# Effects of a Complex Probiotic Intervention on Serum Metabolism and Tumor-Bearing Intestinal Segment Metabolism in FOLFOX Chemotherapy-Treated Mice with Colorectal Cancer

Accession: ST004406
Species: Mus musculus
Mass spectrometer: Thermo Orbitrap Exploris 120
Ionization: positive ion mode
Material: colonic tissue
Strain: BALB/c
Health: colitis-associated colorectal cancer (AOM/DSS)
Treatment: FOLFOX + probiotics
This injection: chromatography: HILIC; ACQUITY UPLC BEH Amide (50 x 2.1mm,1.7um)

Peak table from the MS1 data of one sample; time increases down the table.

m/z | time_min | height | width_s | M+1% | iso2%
304.098 | 4.63 | 2.8e5 | 10 | - | -
243.074 | 4.63 | 2.7e5 | 9 | - | -
222.029 | 4.64 | 1.7e6 | 9 | - | -
342.017 | 4.64 | 1.1e6 | 9 | - | -
304.032 | 4.64 | 6.9e5 | 8 | - | -
487.098 | 4.64 | 6.8e5 | 7 | - | -
389.121 | 4.64 | 4.6e5 | 5 | - | -
366.053 | 4.64 | 4.0e5 | 9 | - | -
499.973 | 4.64 | 3.2e5 | 9 | - | -
352.064 | 4.64 | 2.6e5 | 11 | - | -
286.087 | 4.66 | 1.9e6 | 9 | 12 | -
883.682 | 4.66 | 1.1e6 | 3 | - | -
883.932 | 4.66 | 1.1e6 | 2 | - | -
623.686 | 4.66 | 7.2e5 | 3 | 89 | -
560.286 | 4.66 | 6.2e5 | 3 | 76 | -
400.704 | 4.66 | 5.7e5 | 3 | - | -
308.679 | 4.66 | 3.8e5 | 3 | - | -
570.936 | 4.66 | 3.4e5 | 3 | - | -
341.988 | 4.66 | 2.9e5 | 10 | - | -
363.999 | 4.66 | 2.8e5 | 11 | - | -
590.314 | 4.66 | 2.6e5 | 5 | 63 | -
380.701 | 4.67 | 1.4e6 | 2 | - | -
948.463 | 4.67 | 8.9e5 | 3 | - | -
656.079 | 4.67 | 7.8e5 | 3 | - | -
655.936 | 4.67 | 7.8e5 | 3 | - | -
345.078 | 4.67 | 5.8e5 | 6 | - | -
582.805 | 4.67 | 5.8e5 | 3 | - | -
326.014 | 4.67 | 5.1e5 | 9 | - | -
158.128 | 4.67 | 5.0e5 | 18 | - | -
656.223 | 4.67 | 4.3e5 | 3 | - | -
951.463 | 4.67 | 4.2e5 | 3 | - | -
393.235 | 4.67 | 3.5e5 | 4 | - | -
765.090 | 4.67 | 3.4e5 | 3 | - | -
574.194 | 4.67 | 3.0e5 | 5 | - | -
430.861 | 4.67 | 2.8e5 | 5 | - | -
759.433 | 4.67 | 2.6e5 | 4 | 73 | -
763.020 | 4.68 | 1.5e6 | 2 | - | -
264.047 | 4.68 | 9.6e5 | 10 | - | -
655.792 | 4.68 | 5.1e5 | 3 | - | -
951.713 | 4.68 | 4.8e5 | 3 | - | -
473.248 | 4.68 | 4.6e5 | 3 | 59 | -
765.257 | 4.68 | 3.2e5 | 3 | - | -
551.302 | 4.69 | 6.8e5 | 2 | - | -
474.754 | 4.69 | 4.6e5 | 3 | - | -
357.934 | 4.69 | 2.7e5 | 16 | - | -
188.115 | 4.70 | 4.1e5 | 3 | - | -
771.001 | 4.70 | 2.8e5 | 3 | 124 | -
323.175 | 4.70 | 2.6e5 | 3 | - | -
437.261 | 4.71 | 2.5e6 | 3 | 43 | -
372.556 | 4.71 | 1.5e6 | 3 | 52 | -
340.028 | 4.71 | 9.1e5 | 13 | - | -
442.747 | 4.71 | 6.7e5 | 3 | 72 | -
435.258 | 4.71 | 4.2e5 | 3 | 52 | -
558.832 | 4.71 | 2.8e5 | 3 | - | -
708.374 | 4.72 | 1.6e6 | 2 | 18 | -
323.697 | 4.72 | 1.5e6 | 3 | 9 | -
429.738 | 4.72 | 7.9e5 | 3 | 31 | -
708.708 | 4.72 | 7.4e5 | 2 | - | -
754.747 | 4.72 | 7.2e5 | 3 | 94 | -
869.220 | 4.72 | 3.7e5 | 4 | 56 | -
709.044 | 4.72 | 3.4e5 | 4 | 85 | -
332.687 | 4.72 | 3.1e5 | 3 | - | -
485.766 | 4.72 | 3.0e5 | 4 | - | -
359.204 | 4.72 | 2.7e5 | 7 | - | -
384.539 | 4.73 | 8.8e5 | 3 | 73 | -
316.690 | 4.73 | 8.8e5 | 3 | - | -
513.775 | 4.73 | 3.3e5 | 3 | - | -
410.206 | 4.73 | 2.6e5 | 3 | - | -
556.310 | 4.74 | 8.4e5 | 3 | - | -
260.148 | 4.74 | 4.9e5 | 3 | - | -
429.577 | 4.74 | 4.7e5 | 3 | - | -
216.632 | 4.74 | 3.6e5 | 3 | - | -
267.155 | 4.74 | 3.5e5 | 2 | - | -
259.145 | 4.74 | 2.8e5 | 3 | - | -
279.160 | 4.74 | 2.7e5 | 6 | - | -
451.240 | 4.76 | 1.3e6 | 8 | 71 | -
556.059 | 4.76 | 6.6e5 | 3 | 77 | -
291.156 | 4.76 | 6.2e5 | 4 | 25 | -
300.682 | 4.77 | 2.1e6 | 3 | 32 | -
133.097 | 4.77 | 1.4e6 | 20 | - | -
590.825 | 4.77 | 5.6e5 | 3 | 85 | -
115.086 | 4.77 | 3.5e5 | 24 | - | -
280.660 | 4.77 | 2.8e5 | 3 | - | -
724.050 | 4.78 | 3.2e6 | 3 | 112 | -
692.044 | 4.78 | 1.5e6 | 3 | 103 | -
673.299 | 4.78 | 4.0e5 | 3 | 73 | -
213.075 | 4.78 | 3.6e5 | 7 | - | -
583.848 | 4.78 | 3.0e5 | 3 | 72 | -
508.268 | 4.78 | 2.8e5 | 5 | - | -
664.786 | 4.78 | 2.6e5 | 3 | - | -
358.185 | 4.79 | 6.4e5 | 7 | - | -
295.078 | 4.79 | 4.7e5 | 5 | - | -
414.236 | 4.79 | 3.2e5 | 3 | 85 | -
197.101 | 4.80 | 1.2e6 | 7 | - | -
583.812 | 4.80 | 3.9e5 | 4 | 55 | -
346.009 | 4.80 | 2.6e5 | 9 | - | -
381.722 | 4.81 | 4.7e5 | 7 | 49 | -
546.806 | 4.82 | 3.3e6 | 4 | 58 | -
364.873 | 4.82 | 1.2e6 | 4 | 60 | -
393.733 | 4.82 | 3.8e5 | 3 | - | -
663.819 | 4.83 | 5.1e5 | 4 | 64 | -
554.803 | 4.83 | 3.4e5 | 3 | 61 | -
797.111 | 4.83 | 2.6e5 | 4 | 167 | -
176.116 | 4.85 | 3.3e6 | 14 | 4 | -
561.285 | 4.85 | 1.0e6 | 3 | 51 | -
205.154 | 4.85 | 5.3e5 | 16 | - | -
157.108 | 4.85 | 5.3e5 | 13 | - | -
309.165 | 4.85 | 4.4e5 | 20 | - | -
490.266 | 4.85 | 3.9e5 | 4 | - | -
112.087 | 4.85 | 3.6e5 | 43 | - | -
371.265 | 4.85 | 3.1e5 | 4 | - | -
70.066 | 4.85 | 2.7e5 | 12 | - | -
191.076 | 4.85 | 2.7e5 | 11 | - | -
666.333 | 4.85 | 2.6e5 | 11 | 131 | -
301.152 | 4.86 | 3.4e6 | 3 | 13 | -
158.165 | 4.86 | 2.8e6 | 42 | 9 | -
84.081 | 4.86 | 1.2e6 | 10 | - | -
156.149 | 4.86 | 2.6e5 | 16 | - | -
364.203 | 4.87 | 3.1e6 | 3 | 37 | -
325.160 | 4.87 | 1.5e6 | 5 | - | -
380.227 | 4.87 | 1.1e6 | 3 | 30 | -
586.779 | 4.87 | 8.8e5 | 3 | 40 | -
372.230 | 4.87 | 4.6e5 | 3 | 35 | -
169.094 | 4.87 | 4.6e5 | 16 | - | -
704.841 | 4.87 | 4.3e5 | 5 | 59 | -
293.177 | 4.87 | 2.6e5 | 3 | - | -
411.222 | 4.88 | 7.7e5 | 3 | 41 | -
784.754 | 4.88 | 6.5e5 | 3 | - | -
279.686 | 4.88 | 3.0e5 | 7 | - | -
478.787 | 4.88 | 2.7e5 | 4 | - | -
750.738 | 4.89 | 1.2e6 | 2 | 101 | -
286.692 | 4.89 | 8.7e5 | 5 | 29 | -
175.105 | 4.89 | 6.1e5 | 11 | - | -
175.134 | 4.89 | 3.9e5 | 13 | - | -
315.203 | 4.89 | 3.5e5 | 3 | 34 | -
208.652 | 4.89 | 3.2e5 | 7 | - | -
550.340 | 4.89 | 2.6e5 | 5 | 59 | -
353.195 | 4.90 | 9.6e5 | 3 | 37 | -
500.774 | 4.90 | 6.4e5 | 3 | 43 | -
272.171 | 4.90 | 5.7e5 | 8 | - | -
252.169 | 4.90 | 3.9e5 | 5 | - | -
369.224 | 4.90 | 3.3e5 | 9 | - | -
514.292 | 4.91 | 1.7e6 | 3 | 50 | -
185.115 | 4.91 | 9.2e5 | 9 | 17 | -
604.300 | 4.91 | 7.0e5 | 3 | 53 | -
434.741 | 4.91 | 6.2e5 | 3 | 54 | -
422.234 | 4.91 | 5.3e5 | 4 | 35 | -
666.838 | 4.91 | 4.4e5 | 5 | 98 | -
738.426 | 4.91 | 2.7e5 | 5 | 61 | -
547.278 | 4.92 | 6.9e5 | 3 | 45 | -
343.197 | 4.92 | 3.8e5 | 3 | - | -
1030.933 | 4.92 | 2.8e5 | 8 | - | -
491.762 | 4.94 | 9.6e5 | 3 | 47 | -
280.661 | 4.94 | 5.8e5 | 3 | - | -
216.632 | 4.94 | 3.9e5 | 3 | - | -
307.672 | 4.94 | 3.1e5 | 4 | - | -
305.186 | 4.94 | 3.0e5 | 28 | - | -
652.835 | 4.95 | 3.9e5 | 3 | 66 | -
916.387 | 4.95 | 3.6e5 | 6 | - | -
427.733 | 4.95 | 3.6e5 | 4 | 46 | -
916.500 | 4.95 | 2.9e5 | 8 | - | -
260.148 | 4.96 | 1.1e6 | 3 | 27 | -
427.253 | 4.96 | 5.7e5 | 5 | 42 | -
276.168 | 4.96 | 5.5e5 | 7 | 22 | -
230.635 | 4.96 | 5.1e5 | 3 | - | -
385.716 | 4.96 | 4.8e5 | 4 | 36 | -
379.708 | 4.96 | 4.3e5 | 5 | 43 | -
144.102 | 4.96 | 2.7e5 | 4 | - | -
161.128 | 4.97 | 2.7e6 | 4 | 7 | -
233.642 | 4.97 | 1.1e6 | 5 | 22 | -
484.754 | 4.97 | 5.6e5 | 3 | 31 | -
341.218 | 4.97 | 4.7e5 | 9 | - | -
258.666 | 4.97 | 3.0e5 | 3 | - | -
271.686 | 4.98 | 6.8e5 | 5 | 34 | -
416.243 | 4.98 | 4.5e5 | 5 | 40 | -
286.187 | 4.98 | 4.2e5 | 5 | - | -
546.299 | 4.98 | 4.1e5 | 3 | - | -
387.216 | 4.99 | 3.6e5 | 4 | 43 | -
418.230 | 4.99 | 2.7e5 | 5 | - | -
428.766 | 5.00 | 2.7e5 | 5 | 45 | -
175.143 | 5.01 | 2.4e6 | 7 | 19 | -
422.748 | 5.01 | 1.3e6 | 3 | 46 | -
298.187 | 5.01 | 5.6e5 | 9 | 16 | -
214.647 | 5.01 | 4.2e5 | 3 | - | -
193.131 | 5.01 | 4.1e5 | 5 | - | -
472.269 | 5.01 | 2.9e5 | 4 | - | -
744.086 | 5.03 | 6.9e5 | 3 | 95 | -
151.061 | 5.03 | 3.7e5 | 96 | - | -
175.138 | 5.04 | 6.8e5 | 6 | - | -
444.754 | 5.04 | 4.0e5 | 6 | 38 | -
375.704 | 5.04 | 3.9e5 | 7 | 39 | -
591.820 | 5.04 | 3.9e5 | 5 | 65 | -
840.187 | 5.04 | 3.6e5 | 3 | 59 | -
840.437 | 5.04 | 3.4e5 | 5 | - | -
352.706 | 5.04 | 3.1e5 | 5 | - | -
734.742 | 5.05 | 6.4e5 | 4 | 126 | -
628.844 | 5.05 | 5.6e5 | 4 | 65 | -
179.128 | 5.05 | 5.0e5 | 5 | 17 | -
615.350 | 5.05 | 4.6e5 | 4 | 67 | -
705.391 | 5.06 | 1.2e6 | 4 | 123 | -
